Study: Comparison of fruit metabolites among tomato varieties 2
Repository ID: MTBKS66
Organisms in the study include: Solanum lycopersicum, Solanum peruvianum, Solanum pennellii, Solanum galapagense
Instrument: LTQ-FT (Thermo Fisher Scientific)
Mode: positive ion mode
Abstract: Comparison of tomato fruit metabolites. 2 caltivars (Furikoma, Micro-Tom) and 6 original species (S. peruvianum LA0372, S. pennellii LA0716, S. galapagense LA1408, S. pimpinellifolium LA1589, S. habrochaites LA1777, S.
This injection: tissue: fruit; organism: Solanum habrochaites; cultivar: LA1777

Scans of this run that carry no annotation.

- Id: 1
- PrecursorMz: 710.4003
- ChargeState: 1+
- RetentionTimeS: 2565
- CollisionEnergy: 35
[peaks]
251.230(28)
271.167(33)
317.168(999)
358.889(27)
598.542(26)
674.603(23)

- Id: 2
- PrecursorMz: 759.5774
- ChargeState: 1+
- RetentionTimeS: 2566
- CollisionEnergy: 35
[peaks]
250.165(29)
324.147(100)
432.050(34)
437.270(40)
450.487(132)
467.426(98)
478.566(232)
487.870(154)
496.536(999)
497.605(349)
498.240(71)
502.449(884)
503.314(685)
504.460(85)
506.307(142)
520.404(131)
575.274(24)
575.959(114)
600.948(203)
616.855(141)
617.765(72)
632.580(86)
653.422(36)
667.356(92)
695.460(44)
711.779(30)
719.061(32)
741.581(78)

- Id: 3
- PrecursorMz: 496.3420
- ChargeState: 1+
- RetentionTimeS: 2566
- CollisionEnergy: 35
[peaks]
184.059(362)
478.305(999)

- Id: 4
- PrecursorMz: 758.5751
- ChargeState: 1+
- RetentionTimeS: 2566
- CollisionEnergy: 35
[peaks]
399.471(52)
422.046(25)
466.403(78)
467.567(81)
478.388(428)
494.445(72)
496.249(506)
498.307(47)
502.397(999)
519.859(80)
520.487(93)
523.151(122)
533.585(71)
534.256(38)
540.722(59)
570.189(81)
573.325(148)
575.334(115)
585.025(27)
617.701(149)
627.920(95)
644.514(39)
660.450(39)
697.393(78)

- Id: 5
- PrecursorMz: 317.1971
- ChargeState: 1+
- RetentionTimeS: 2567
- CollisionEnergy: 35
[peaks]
97.066(39)
99.053(533)
109.122(28)
126.991(136)
135.175(129)
137.175(62)
145.036(65)
153.090(999)
155.083(84)
251.121(802)
280.902(80)
298.986(169)

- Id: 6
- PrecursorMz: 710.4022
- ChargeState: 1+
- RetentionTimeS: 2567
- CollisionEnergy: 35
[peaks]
251.038(59)
271.084(36)
299.120(21)
317.033(999)
394.015(41)
598.566(24)

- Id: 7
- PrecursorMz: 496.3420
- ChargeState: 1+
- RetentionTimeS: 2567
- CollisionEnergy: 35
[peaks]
184.075(414)
478.329(999)

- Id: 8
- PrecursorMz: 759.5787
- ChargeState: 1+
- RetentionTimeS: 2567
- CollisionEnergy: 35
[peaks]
298.084(144)
312.256(104)
319.248(124)
337.286(134)
447.271(111)
460.061(195)
478.317(999)
479.089(184)
479.696(440)
496.300(961)
497.390(723)
502.448(677)
503.396(733)
506.608(928)
519.602(174)
521.369(459)
533.824(97)
550.808(528)
574.552(522)
587.308(98)
618.900(436)
639.370(131)
736.025(785)
739.440(500)
741.228(231)
748.476(551)

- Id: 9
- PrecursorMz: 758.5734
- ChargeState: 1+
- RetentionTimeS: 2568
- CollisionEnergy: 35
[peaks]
298.287(67)
317.247(74)
352.898(47)
371.305(26)
428.835(198)
455.068(26)
462.205(38)
465.150(144)
478.247(697)
496.356(999)
502.448(172)
503.164(224)
520.248(189)
523.382(86)
526.936(210)
534.614(103)
545.133(129)
573.554(373)
575.416(154)
601.369(38)
616.682(89)
617.555(229)
638.826(59)
640.987(296)
666.375(52)
696.775(88)
740.170(166)

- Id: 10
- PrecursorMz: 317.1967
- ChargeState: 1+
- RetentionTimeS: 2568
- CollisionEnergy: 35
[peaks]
97.104(49)
127.088(141)
135.141(153)
145.055(75)
153.053(999)
155.050(100)
251.018(921)
280.908(101)
298.352(27)
299.081(157)

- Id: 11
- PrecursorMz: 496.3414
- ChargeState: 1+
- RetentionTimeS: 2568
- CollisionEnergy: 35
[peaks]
184.140(400)
478.371(999)

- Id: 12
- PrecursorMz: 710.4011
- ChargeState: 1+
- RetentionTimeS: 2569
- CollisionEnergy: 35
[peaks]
251.015(40)
271.189(38)
317.156(999)
394.064(27)
598.478(29)

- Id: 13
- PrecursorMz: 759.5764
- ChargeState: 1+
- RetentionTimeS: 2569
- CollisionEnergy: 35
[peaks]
233.118(144)
282.080(166)
319.376(144)
362.969(220)
371.099(188)
401.343(70)
417.239(252)
429.271(494)
454.288(98)
476.999(95)
479.373(999)
496.369(770)
497.675(65)
502.349(932)
503.376(999)
506.397(121)
525.411(157)
533.914(84)
535.271(158)
576.364(83)
586.297(73)
614.029(186)
639.456(375)
660.292(66)
694.502(200)
699.970(61)
701.380(70)
741.064(540)

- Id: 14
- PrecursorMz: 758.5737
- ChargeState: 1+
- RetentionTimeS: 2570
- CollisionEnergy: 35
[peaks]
324.826(31)
435.145(74)
445.263(58)
478.437(999)
496.376(659)
501.070(67)
502.443(497)
558.688(163)
573.491(321)
575.649(260)
588.778(787)
594.137(35)
596.139(38)
601.586(162)
617.427(55)
640.782(237)
655.482(74)
660.797(73)
740.389(59)

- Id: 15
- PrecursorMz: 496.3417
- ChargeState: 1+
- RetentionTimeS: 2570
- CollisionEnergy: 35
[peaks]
184.086(412)
478.347(999)

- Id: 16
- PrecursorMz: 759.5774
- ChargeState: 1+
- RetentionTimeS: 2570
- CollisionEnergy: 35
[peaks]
319.135(104)
369.308(122)
450.844(39)
478.512(527)
479.175(118)
496.380(999)
497.553(172)
502.141(614)
503.053(335)
507.273(69)
524.217(52)
525.392(32)
528.333(99)
539.988(39)
567.175(71)
575.065(104)
576.865(62)
587.678(180)
603.223(36)
617.591(78)
644.459(137)
661.657(108)
671.494(117)
741.219(74)

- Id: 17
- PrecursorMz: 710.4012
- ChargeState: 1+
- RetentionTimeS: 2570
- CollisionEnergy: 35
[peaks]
250.969(41)
271.147(33)
317.099(999)
358.971(32)
394.042(29)
597.429(26)
598.458(34)
674.928(23)

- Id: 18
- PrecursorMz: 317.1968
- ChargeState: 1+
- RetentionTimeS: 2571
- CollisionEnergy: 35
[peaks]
99.078(486)
109.056(41)
127.129(136)
135.142(125)
137.102(55)
145.059(59)
153.155(999)
250.945(946)
281.059(78)
298.365(21)
299.013(141)

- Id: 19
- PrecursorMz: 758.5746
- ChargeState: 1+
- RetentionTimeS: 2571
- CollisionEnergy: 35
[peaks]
415.088(115)
420.247(45)
478.296(244)
479.651(92)
496.602(52)
502.452(999)
518.447(80)
573.391(63)
575.345(228)
578.396(61)
581.357(55)
617.516(269)
641.309(109)
689.205(66)
690.542(32)
722.238(103)
733.231(78)

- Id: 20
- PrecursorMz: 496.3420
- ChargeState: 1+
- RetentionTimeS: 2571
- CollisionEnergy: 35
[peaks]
184.143(347)
478.356(999)

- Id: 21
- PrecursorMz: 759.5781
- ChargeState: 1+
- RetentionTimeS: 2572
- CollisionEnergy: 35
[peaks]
324.294(89)
325.091(86)
415.378(57)
430.823(43)
436.424(122)
444.365(41)
479.094(999)
496.295(778)
497.298(368)
502.268(783)
503.495(465)
520.720(174)
525.012(164)
534.398(119)
536.009(93)
574.741(50)
575.390(139)
576.056(74)
597.369(41)
600.773(272)
602.479(50)
617.309(171)
619.083(115)
643.229(89)
671.536(28)
713.033(256)

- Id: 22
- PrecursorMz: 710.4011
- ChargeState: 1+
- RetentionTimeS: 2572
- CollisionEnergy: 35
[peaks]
251.087(38)
271.133(27)
317.014(999)
358.771(45)
394.056(31)
597.472(36)
598.504(32)
674.527(25)

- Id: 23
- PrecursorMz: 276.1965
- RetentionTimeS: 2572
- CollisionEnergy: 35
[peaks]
106.034(22)
189.190(194)
202.149(27)
210.258(108)
211.158(27)
212.110(52)
217.256(38)
220.201(21)
230.014(76)
234.123(140)
235.099(23)
248.176(999)
258.297(107)

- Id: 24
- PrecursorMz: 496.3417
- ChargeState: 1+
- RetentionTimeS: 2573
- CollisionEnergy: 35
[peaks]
184.048(401)
478.388(999)

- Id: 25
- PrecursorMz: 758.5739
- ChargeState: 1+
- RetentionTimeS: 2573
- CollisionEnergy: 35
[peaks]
274.927(24)
419.427(69)
455.390(76)
478.468(999)
496.258(603)
502.309(639)
573.386(220)
575.532(121)
595.532(220)
616.143(74)
617.447(134)

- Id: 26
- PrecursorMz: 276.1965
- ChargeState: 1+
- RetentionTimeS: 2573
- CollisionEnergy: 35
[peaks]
164.189(22)
189.059(143)
217.109(28)
234.237(45)
248.230(999)
258.245(43)
266.759(85)

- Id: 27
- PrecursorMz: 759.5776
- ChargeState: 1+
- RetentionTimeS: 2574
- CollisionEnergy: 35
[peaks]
248.869(160)
340.980(87)
478.204(604)
496.526(968)
497.325(212)
502.358(999)
503.432(353)
515.562(106)
520.283(62)
525.334(161)
574.197(153)
575.482(62)
576.334(467)
604.526(274)
627.812(237)
723.205(109)
741.330(316)

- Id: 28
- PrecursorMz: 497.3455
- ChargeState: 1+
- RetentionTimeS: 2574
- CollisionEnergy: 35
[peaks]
184.068(261)
185.158(67)
479.306(999)

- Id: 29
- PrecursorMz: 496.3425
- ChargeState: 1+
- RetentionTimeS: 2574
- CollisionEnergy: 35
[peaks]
184.071(380)
478.377(999)

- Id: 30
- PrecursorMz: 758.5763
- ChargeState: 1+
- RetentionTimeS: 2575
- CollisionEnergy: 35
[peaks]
281.041(49)
367.433(72)
478.338(351)
487.671(125)
496.173(454)
496.899(60)
502.405(999)
520.295(45)
573.208(239)
575.254(146)
680.489(64)
705.629(87)
712.379(26)
